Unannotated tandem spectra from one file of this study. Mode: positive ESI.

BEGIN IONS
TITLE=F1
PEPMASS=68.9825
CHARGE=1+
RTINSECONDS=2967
41.0027 100
42.0351 39
54.0335 15
END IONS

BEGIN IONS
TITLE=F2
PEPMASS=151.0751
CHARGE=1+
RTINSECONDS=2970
43.0177 33
54.0336 5
55.0545 37
65.0369 7
67.0546 100
68.9820 4
69.0330 25
77.0377 12
79.0538 21
80.0612 8
81.0689 3
81.9352 10
83.0495 27
91.0525 2
92.0502 4
93.0682 17
95.0476 4
95.0855 66
105.0698 21
105.8809 4
107.0505 8
108.0562 35
121.0636 3
123.0806 80
132.9468 4
147.1185 7
151.0768 57
END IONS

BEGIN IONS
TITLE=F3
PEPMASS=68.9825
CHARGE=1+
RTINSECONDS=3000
41.0000 100
42.0328 90
END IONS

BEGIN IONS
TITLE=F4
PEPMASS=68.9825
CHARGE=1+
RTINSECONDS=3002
42.4671 100
END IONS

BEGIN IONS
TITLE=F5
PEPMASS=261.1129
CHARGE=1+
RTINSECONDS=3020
51.9388 8
56.0854 23
57.0320 8
72.9340 41
84.9595 43
86.0946 6
93.9717 33
111.0794 100
111.1310 3
133.0994 31
148.0789 30
160.0673 18
166.8697 42
169.8748 9
171.9940 19
177.0515 11
198.9595 22
201.9069 20
204.8114 55
228.9149 16
230.8799 21
END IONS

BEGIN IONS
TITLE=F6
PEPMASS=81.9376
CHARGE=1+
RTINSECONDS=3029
41.0401 15
54.0313 63
55.9341 47
56.9646 45
64.9777 100
77.0407 54
79.0537 98
END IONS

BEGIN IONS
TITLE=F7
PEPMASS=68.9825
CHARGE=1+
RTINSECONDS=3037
41.0032 35
41.0391 100
41.0623 5
42.0335 43
END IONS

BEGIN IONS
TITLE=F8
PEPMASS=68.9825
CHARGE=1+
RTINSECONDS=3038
41.0385 100
41.0666 4
42.0346 94
42.0576 9
42.2725 18
52.9399 30
END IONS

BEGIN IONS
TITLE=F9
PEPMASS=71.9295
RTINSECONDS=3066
41.4458 9
42.0335 13
43.9525 17
44.0505 100
44.2145 9
55.9343 62
55.9557 15
56.0500 61
56.1406 5
56.9638 16
57.0581 14
70.0659 21
71.9294 96
END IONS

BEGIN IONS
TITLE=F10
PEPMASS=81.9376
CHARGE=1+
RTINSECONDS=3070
41.0390 100
54.9447 14
55.9372 8
66.0463 76
80.0574 48
END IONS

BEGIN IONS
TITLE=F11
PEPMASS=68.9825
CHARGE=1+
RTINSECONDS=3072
52.9374 18
65.9637 100
END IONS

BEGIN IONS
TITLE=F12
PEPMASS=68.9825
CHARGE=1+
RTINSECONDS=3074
40.9878 28
41.0381 8
42.0344 100
END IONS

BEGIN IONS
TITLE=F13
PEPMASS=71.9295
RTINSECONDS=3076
40.1475 3
42.0341 31
42.2156 3
44.0499 100
44.1842 2
44.4798 3
53.0404 11
55.9333 7
55.9564 16
56.2603 4
56.9356 15
57.0585 16
70.0631 2
71.9291 25
END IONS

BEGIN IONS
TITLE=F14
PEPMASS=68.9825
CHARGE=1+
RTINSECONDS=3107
42.0341 63
42.5039 29
52.9407 100
END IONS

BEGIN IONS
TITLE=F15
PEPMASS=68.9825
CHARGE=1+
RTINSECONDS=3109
42.0337 100
42.2352 3
END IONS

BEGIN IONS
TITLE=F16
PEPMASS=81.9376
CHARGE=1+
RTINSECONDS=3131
53.0391 99
56.9644 100
56.9961 4
END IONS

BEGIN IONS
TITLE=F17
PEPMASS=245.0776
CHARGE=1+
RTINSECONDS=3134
56.9399 20
69.0695 75
72.9387 96
84.9367 25
84.9655 11
126.8745 60
127.0344 9
139.8636 23
144.8635 68
154.8701 34
154.8970 20
158.0451 9
168.9242 7
169.8674 11
170.8640 16
171.8634 100
183.9474 27
184.8610 67
197.9434 42
204.8105 39
209.8728 25
END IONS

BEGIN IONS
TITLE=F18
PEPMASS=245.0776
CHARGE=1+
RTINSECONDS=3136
69.0694 79
69.0967 5
83.9746 40
84.9369 10
84.9580 100
99.0436 11
129.9010 26
133.9039 42
144.8619 27
154.8959 7
155.8561 43
155.8963 14
164.8700 34
171.8627 100
171.9926 28
175.1501 34
187.8649 14
188.8540 60
199.0167 62
200.0845 50
203.1288 28
209.8649 12
212.9008 18
213.1364 16
214.0207 7
216.8897 22
226.9606 13
END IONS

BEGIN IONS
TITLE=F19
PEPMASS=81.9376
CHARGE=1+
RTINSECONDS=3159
41.0393 100
42.0338 24
55.0547 27
55.0801 2
END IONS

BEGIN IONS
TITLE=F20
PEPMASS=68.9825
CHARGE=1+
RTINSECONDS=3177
42.0349 100
53.0386 51
END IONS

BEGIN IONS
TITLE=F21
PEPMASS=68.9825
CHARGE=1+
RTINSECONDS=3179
41.0394 26
42.0339 100
53.0378 33
53.9390 30
END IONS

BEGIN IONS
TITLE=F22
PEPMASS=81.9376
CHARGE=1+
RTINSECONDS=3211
40.9887 8
41.0390 100
41.0689 3
51.0369 11
51.0462 4
64.9787 46
65.0070 3
END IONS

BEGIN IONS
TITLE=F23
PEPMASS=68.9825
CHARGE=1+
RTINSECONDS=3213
40.4943 75
40.5202 3
41.0021 52
41.0388 100
42.0344 74
42.0643 4
49.9969 3
END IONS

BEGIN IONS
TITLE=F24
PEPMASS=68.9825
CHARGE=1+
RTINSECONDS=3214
40.9880 95
42.0339 87
52.9384 100
END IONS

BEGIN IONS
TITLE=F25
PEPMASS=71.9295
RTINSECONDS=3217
40.0524 2
40.0748 4
40.2505 7
42.0347 12
44.0499 100
55.9347 40
55.9580 24
56.0485 14
57.0570 20
57.1394 5
70.0634 11
71.9288 61
END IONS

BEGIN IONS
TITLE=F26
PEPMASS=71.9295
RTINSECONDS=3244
42.0334 15
43.0175 28
43.9506 4
44.0215 13
44.0495 71
44.9594 6
55.0545 39
55.0837 2
55.9346 98
55.9560 16
56.0497 100
56.0795 2
57.0578 18
71.9278 58
END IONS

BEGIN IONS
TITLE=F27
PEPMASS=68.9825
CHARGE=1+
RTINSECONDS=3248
42.0337 100
END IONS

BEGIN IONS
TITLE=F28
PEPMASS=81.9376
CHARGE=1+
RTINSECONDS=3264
54.9466 38
60.4833 18
80.0554 100
END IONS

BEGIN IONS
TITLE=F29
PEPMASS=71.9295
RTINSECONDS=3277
42.0343 46
43.0530 7
44.0494 100
55.0554 40
55.9348 26
55.9572 35
56.0477 7
56.9640 10
57.0574 73
71.9297 73
END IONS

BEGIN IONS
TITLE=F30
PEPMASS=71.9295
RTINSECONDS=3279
42.0340 35
44.0500 100
55.9347 33
55.9562 25
57.0580 8
71.9288 88
END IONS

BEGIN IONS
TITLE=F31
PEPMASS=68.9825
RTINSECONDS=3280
41.0386 100
END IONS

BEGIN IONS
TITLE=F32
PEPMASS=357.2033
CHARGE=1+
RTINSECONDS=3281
57.0689 1
73.0844 2
145.0642 7
209.0400 3
225.9646 3
251.7831 8
266.8036 1
266.9411 4
292.9308 3
293.7963 12
293.8312 2
295.8364 9
295.8718 1
311.2859 15
311.3341 1
312.2903 7
317.0634 5
321.0381 6
339.1766 1
357.2019 100
END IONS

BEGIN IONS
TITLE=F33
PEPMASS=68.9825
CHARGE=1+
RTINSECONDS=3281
41.0250 100
68.9845 31
END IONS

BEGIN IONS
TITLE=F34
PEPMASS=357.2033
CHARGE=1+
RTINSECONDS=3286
72.0801 7
79.0529 31
80.9152 1
84.9588 1
90.0896 5
90.9742 12
96.9362 11
96.9759 1
99.9852 3
107.0864 10
110.9865 3
122.0687 7
137.9692 1
145.0958 2
161.0609 6
173.0632 2
174.0104 3
183.0785 7
189.0522 13
211.0397 3
251.1258 4
251.7997 1
267.0378 4
269.9953 3
280.8500 3
285.0581 5
295.8160 2
296.8717 2
321.8290 6
338.8021 1
338.8797 2
339.1904 8
339.8277 3
357.1991 100
END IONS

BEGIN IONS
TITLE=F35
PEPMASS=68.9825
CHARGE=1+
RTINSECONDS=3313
40.9873 32
41.0011 23
41.0390 72
41.0609 2
41.6844 13
42.0344 100
52.9398 5
53.9367 16
END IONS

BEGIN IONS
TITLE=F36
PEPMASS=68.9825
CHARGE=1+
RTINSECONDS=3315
42.0341 100
END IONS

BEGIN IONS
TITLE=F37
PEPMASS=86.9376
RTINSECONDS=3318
40.9694 18
41.0400 28
42.9649 11
43.0187 33
43.0396 3
53.9408 13
55.9337 16
58.9590 9
69.9336 38
70.9414 100
70.9742 2
86.9380 5
END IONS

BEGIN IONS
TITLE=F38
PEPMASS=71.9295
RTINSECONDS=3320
41.0378 10
42.0343 30
43.0421 11
44.0501 100
53.0403 12
55.0540 5
55.9352 5
55.9570 9
56.0512 24
57.0578 16
70.0649 9
71.9294 44
END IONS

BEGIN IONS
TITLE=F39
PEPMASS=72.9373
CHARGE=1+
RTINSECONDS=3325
44.0498 3
45.0341 10
55.9346 90
57.0539 2
72.9371 100
END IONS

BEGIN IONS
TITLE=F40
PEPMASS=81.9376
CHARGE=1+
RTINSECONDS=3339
40.9865 9
54.9470 7
61.9976 100
62.0126 18
62.0304 3
79.9358 8
END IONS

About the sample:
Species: Homo sapiens
Acquired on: 6545 Q-TOF LC/MS
Study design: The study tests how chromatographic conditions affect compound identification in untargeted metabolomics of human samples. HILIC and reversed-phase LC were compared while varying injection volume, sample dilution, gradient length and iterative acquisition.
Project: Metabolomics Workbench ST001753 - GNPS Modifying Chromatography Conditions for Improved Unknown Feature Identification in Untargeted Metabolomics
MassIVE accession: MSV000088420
